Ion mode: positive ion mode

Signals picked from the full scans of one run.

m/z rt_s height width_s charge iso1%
289.082 56 8.1e1 3 - -
238.035 56 7.4e1 3 - -
265.013 56 7.1e1 6 - -
249.031 56 6.2e1 5 - -
245.096 56 6.1e1 3 - -
129.018 56 6.0e1 7 - -
115.039 56 5.9e1 4 - -
397.038 56 5.8e1 3 - -
367.079 56 4.9e1 3 - -
143.034 56 4.2e1 10 - -
197.045 56 3.6e1 2 - -
499.934 57 1.1e2 3 - -
495.004 57 7.9e1 6 - -
702.052 57 4.8e1 3 - -
264.017 57 7.0e1 6 - -
230.988 58 1.3e2 5 - -
174.889 58 3.8e1 3 - -
277.028 59 1.1e2 9 - -
118.086 59 1.3e2 5 - -
460.188 59 4.8e1 4 - -
778.039 60 4.3e1 6 - -
494.998 61 5.9e1 3 1 36
141.959 62 6.9e1 7 - -
756.048 63 5.6e1 8 - -
157.010 65 3.8e1 2 - -
397.989 65 3.8e1 5 - -
280.079 65 4.4e1 7 - -
131.035 65 4.0e1 12 - -
157.016 66 3.6e1 10 - -
437.938 67 4.3e1 7 - -
543.110 67 3.6e1 4 - -
319.036 68 5.9e1 18 - -
310.085 71 1.0e2 7 1 15
677.044 71 5.7e1 9 - -
340.076 71 5.4e1 6 - -
693.014 72 5.4e1 7 - -
397.987 72 4.3e1 15 - -
320.032 72 5.5e1 24 - -
129.017 72 3.6e1 6 - -
229.951 73 3.9e1 4 - -
177.038 73 9.7e1 5 - -
256.079 73 8.9e1 4 - -
124.038 73 8.4e1 4 - -
589.970 73 6.4e1 4 - -
413.954 76 5.4e1 5 - -
182.030 77 1.2e2 2 - -
344.074 77 1.1e2 2 - -
348.063 78 1.3e2 2 - -
115.038 78 6.1e1 3 - -
205.029 78 4.4e1 4 - -
302.123 78 4.2e1 2 - -
277.026 79 9.7e1 3 - -
360.032 79 4.8e1 20 - -
639.088 79 3.9e1 3 - -
320.036 80 4.2e1 10 - -
677.050 80 4.6e1 9 1 28
335.992 81 3.7e1 3 - -
113.964 81 5.9e1 16 - -
663.058 81 3.4e1 6 - -
413.947 83 4.7e1 9 - -
277.026 84 4.9e1 8 - -
150.058 85 1.2e2 6 - -
340.072 86 9.4e1 8 - -
133.031 86 8.5e1 6 - -
667.099 86 3.9e1 8 - -
615.152 86 4.9e1 6 - -
162.021 87 9.5e1 8 - -
308.514 87 5.7e1 5 - -
311.091 87 5.4e1 6 - -
251.065 87 9.8e1 7 - -
721.019 87 6.5e1 8 - -
308.588 87 4.1e1 4 - -
707.050 88 4.8e1 7 - -
1079.025 88 3.9e1 7 - -
233.056 88 1.2e2 8 - -
664.089 88 1.1e2 7 1 34
706.050 88 5.0e1 5 - -
130.966 88 3.5e1 9 - -
1080.038 89 5.1e1 8 - -
158.961 89 4.8e1 23 - -
129.020 91 4.0e1 8 - -
139.002 92 3.7e1 3 - -
334.993 92 4.3e1 12 - -
810.923 92 3.4e1 6 1 44
302.061 93 4.4e1 5 - -
972.155 94 4.4e1 7 - -
412.946 94 3.3e1 3 - -
335.997 94 3.6e1 13 - -
664.074 95 4.7e1 5 - -
693.013 95 1.3e2 9 - -
320.033 95 5.4e1 10 - -
287.964 96 1.3e2 9 - -
612.050 96 3.3e1 7 - -
677.047 96 1.1e2 10 1 29
663.054 96 1.0e2 10 - -
757.002 96 4.5e1 8 - -
450.012 96 4.2e1 5 - -
1052.026 97 1.2e2 7 1 46
397.985 97 8.6e1 11 1 25
692.009 97 7.1e1 10 - -
719.048 97 6.6e1 7 - -
695.010 97 5.6e1 9 - -
567.034 97 3.6e1 5 - -
575.990 97 9.3e1 8 - -
413.952 97 8.3e1 15 - -
1022.071 97 4.1e1 6 - -
661.061 97 3.5e1 4 - -
319.036 98 4.9e1 5 - -
1102.019 98 3.8e1 10 - -
413.948 98 1.1e2 15 - -
454.978 98 3.7e1 7 - -
789.986 98 3.6e1 5 - -
415.954 99 5.6e1 13 - -
302.065 99 4.2e1 9 - -
304.038 100 1.0e2 25 - -
130.049 100 8.8e1 13 - -
285.940 101 3.6e1 3 - -
211.961 102 1.1e2 5 - -
326.959 102 9.1e1 4 - -
298.005 102 5.0e1 5 - -
228.966 102 9.9e1 6 - -
158.959 102 4.7e1 7 - -
228.006 104 4.4e1 7 - -
256.963 104 4.8e1 4 - -
124.037 108 4.6e1 3 - -
270.093 108 7.3e1 4 - -
158.000 109 4.8e1 9 - -
128.952 109 4.7e1 7 - -
322.102 110 5.2e1 5 - -
482.095 111 7.3e1 5 - -
470.092 111 4.5e1 2 - -
308.574 112 5.4e1 4 - -
355.064 113 9.6e1 4 - -
136.076 113 6.4e1 4 - -
101.023 113 5.5e1 4 - -
275.560 113 4.9e1 4 - -
165.053 113 1.2e2 4 - -
666.055 113 3.4e1 4 - -
113.024 114 3.5e1 3 - -
170.042 115 5.5e1 4 - -
241.150 116 4.5e1 14 - -
308.083 118 3.9e1 5 - -
176.035 119 3.7e1 4 - -
141.958 120 1.4e2 50 - -
138.091 120 7.1e1 3 - -
412.152 120 5.7e1 3 - -
473.200 120 5.2e1 3 - -
186.955 121 4.4e1 17 - -
143.034 121 3.6e1 3 - -
164.074 122 9.0e1 3 - -
116.069 122 5.6e1 3 - -
148.053 122 4.2e1 4 - -
180.068 122 4.2e1 3 - -
102.126 124 5.1e1 3 - -
210.074 130 4.4e1 2 - -
342.134 130 9.4e1 2 - -
124.038 131 1.1e2 2 - -
291.076 131 3.4e1 3 - -
282.150 134 8.7e1 5 - -
318.041 134 7.9e1 4 - -
319.043 134 6.4e1 4 - -
303.079 134 4.7e1 6 - -
132.046 134 8.7e1 4 - -
427.969 134 5.8e1 4 - -
347.007 135 6.0e1 3 - -
229.105 135 4.8e1 4 - -
323.057 136 6.0e1 4 - -
128.951 139 6.3e1 42 - -
308.102 141 5.4e1 4 - -
130.007 143 4.2e1 33 - -
208.058 144 6.9e1 3 - -
508.129 144 4.9e1 3 - -
568.148 145 6.9e1 3 - -
192.063 145 1.2e2 2 - -
552.149 145 1.0e2 3 - -
211.079 145 9.8e1 4 - -
343.039 146 4.7e1 3 - -
143.037 146 3.5e1 7 - -
357.993 147 9.0e1 3 - -
125.022 147 7.9e1 3 - -
138.053 147 6.3e1 2 - -
102.013 148 4.2e1 29 - -
186.955 149 6.7e1 28 - -
750.017 151 1.0e2 3 - -
127.038 151 6.9e1 4 - -
735.098 151 1.3e2 4 - -
408.035 151 6.2e1 4 - -
465.943 151 4.2e1 4 - -
460.943 152 1.4e2 4 - -
360.049 152 5.4e1 2 - -
382.992 152 4.7e1 4 - -
445.974 152 4.5e1 3 - -
433.991 152 3.8e1 4 - -
167.034 152 3.4e1 3 - -
182.031 152 4.4e1 5 - -
344.079 153 4.1e1 6 - -
121.083 153 9.5e1 4 - -
163.982 156 3.4e1 4 - -
102.016 156 3.6e1 3 - -
358.082 158 9.1e1 5 - -
